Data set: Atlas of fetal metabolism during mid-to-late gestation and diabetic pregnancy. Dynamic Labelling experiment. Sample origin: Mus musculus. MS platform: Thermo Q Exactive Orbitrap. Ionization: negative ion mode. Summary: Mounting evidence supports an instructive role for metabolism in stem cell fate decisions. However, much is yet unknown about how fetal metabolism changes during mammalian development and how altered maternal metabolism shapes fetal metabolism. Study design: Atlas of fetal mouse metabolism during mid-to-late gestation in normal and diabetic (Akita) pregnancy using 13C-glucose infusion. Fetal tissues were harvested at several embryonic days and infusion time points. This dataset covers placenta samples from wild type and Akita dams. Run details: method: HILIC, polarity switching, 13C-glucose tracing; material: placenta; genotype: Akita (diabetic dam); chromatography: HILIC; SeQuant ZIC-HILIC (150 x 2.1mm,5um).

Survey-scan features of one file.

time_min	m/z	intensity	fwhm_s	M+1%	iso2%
3.82	119.0335	3.1e5	19	-	-
3.98	111.0186	1.0e6	23	5	-
3.98	217.0818	5.3e5	29	18	11
3.98	243.0612	4.4e5	26	10	-
4.04	126.9036	2.3e5	13	-	-
4.15	135.0297	5.2e6	20	5	-
4.15	172.9857	5.4e5	20	4	7
4.15	157.0117	4.6e5	20	5	-
4.20	130.0858	1.7e7	10	11	1
4.20	128.0339	2.2e6	33	6	-
4.26	146.0444	1.7e6	20	5	2
4.26	187.0711	3.1e5	29	13	-
4.26	190.0496	2.7e5	20	10	-
4.31	130.0858	3.0e7	13	6	-
4.36	124.9900	3.0e6	13	2	4
4.36	193.0704	1.1e6	23	8	2
4.36	189.0391	9.4e5	20	7	-
4.36	142.0858	2.4e5	23	8	-
4.42	139.9740	6.9e5	29	-	-
4.57	148.0423	4.1e6	18	5	4
4.57	129.0179	3.9e6	18	5	-
4.57	191.0184	1.8e6	18	6	-
4.57	85.0280	2.4e5	22	-	-
4.62	130.0858	2.0e7	19	-	-
4.62	305.0283	9.0e5	24	11	6
4.62	289.0545	3.6e5	21	10	-
4.67	267.0725	1.5e7	21	12	2
4.67	184.0965	1.2e6	21	9	-
4.73	422.1068	5.6e5	18	18	7
4.73	202.1072	2.4e5	39	10	-
4.78	116.0702	1.1e7	24	5	-
4.78	203.0813	5.2e6	18	11	-
4.78	178.0707	1.4e6	24	6	-
4.78	241.0374	9.7e5	18	12	6
4.78	300.0384	7.5e5	56	-	-
4.78	173.0553	2.7e5	18	9	-
4.78	225.0633	2.2e5	18	-	-
4.82	169.0968	1.9e6	27	8	-
4.82	102.0546	4.0e5	27	-	-
4.82	152.9943	2.5e5	15	-	-
4.82	216.0977	2.3e5	21	-	-
4.87	94.9792	2.4e6	66	-	-
4.87	175.0710	5.0e5	18	6	-
4.87	315.9830	3.3e5	21	8	16
4.87	145.0604	2.8e5	27	-	-
4.87	260.9047	2.3e5	24	-	-
4.92	151.0247	1.2e7	18	6	-
4.92	188.9807	3.4e5	18	-	-
4.97	179.0547	8.7e5	16	7	-
4.97	105.0179	5.6e5	16	-	-
5.07	166.0530	2.8e6	29	-	-
5.18	88.0390	3.1e5	20	-	-
5.18	168.0764	2.7e5	16	-	-
5.18	146.0808	2.6e5	19	-	-
5.29	116.0702	1.5e7	16	5	-
5.29	135.0284	3.2e6	19	8	1
5.34	243.0612	1.5e6	19	10	1
5.34	285.8531	2.8e5	42	-	-
5.34	153.0291	2.6e5	19	-	-
5.40	220.8861	2.9e6	45	2	13
5.40	358.7980	5.5e5	36	-	-
5.40	80.9154	3.8e5	16	-	-
5.40	430.7379	3.6e5	33	-	-
5.40	78.9174	3.0e5	16	-	-
5.40	414.7643	2.8e5	36	-	-
5.40	357.7930	2.2e5	33	-	-
5.40	512.6832	2.2e5	33	-	-
5.45	236.8602	9.4e6	39	2	20
5.45	173.0078	1.7e6	19	7	-
5.45	292.8267	1.6e6	36	3	26
5.45	374.7718	9.1e5	33	4	33
5.45	276.8527	8.1e5	39	2	21
5.45	301.8269	5.9e5	36	4	29
5.45	336.8163	4.7e5	33	4	30
5.51	128.0702	2.6e5	20	-	-
5.56	180.0653	8.5e6	16	9	-
5.56	218.0214	3.2e6	13	8	6
5.56	139.9830	4.2e5	16	-	-
5.56	273.9882	3.6e5	13	-	-
5.56	355.9333	3.4e5	13	-	-
5.56	202.0473	2.4e5	13	-	-
5.62	310.7927	7.1e5	23	-	-
5.62	312.7902	4.1e5	23	-	-
5.62	253.9982	3.9e5	13	-	-
5.67	167.0197	1.4e7	13	5	-
5.67	204.9757	9.0e5	13	-	-
5.67	228.8468	4.0e5	23	-	-
5.67	260.9425	2.5e5	16	-	-
5.67	191.0548	2.4e5	16	-	-
5.67	294.8186	2.3e5	19	-	-
5.72	108.9005	3.9e6	13	-	-
5.72	135.0284	3.5e6	16	-	-
5.72	110.8976	2.6e6	13	-	-
5.72	90.9344	1.1e6	16	-	-
5.72	211.0001	7.1e5	13	-	-
5.72	134.9242	5.9e5	23	-	-
5.72	92.9266	4.5e5	19	-	-
5.72	172.8802	4.4e5	16	-	-
5.72	113.9504	3.8e5	16	-	-
5.72	92.9314	3.6e5	16	-	-
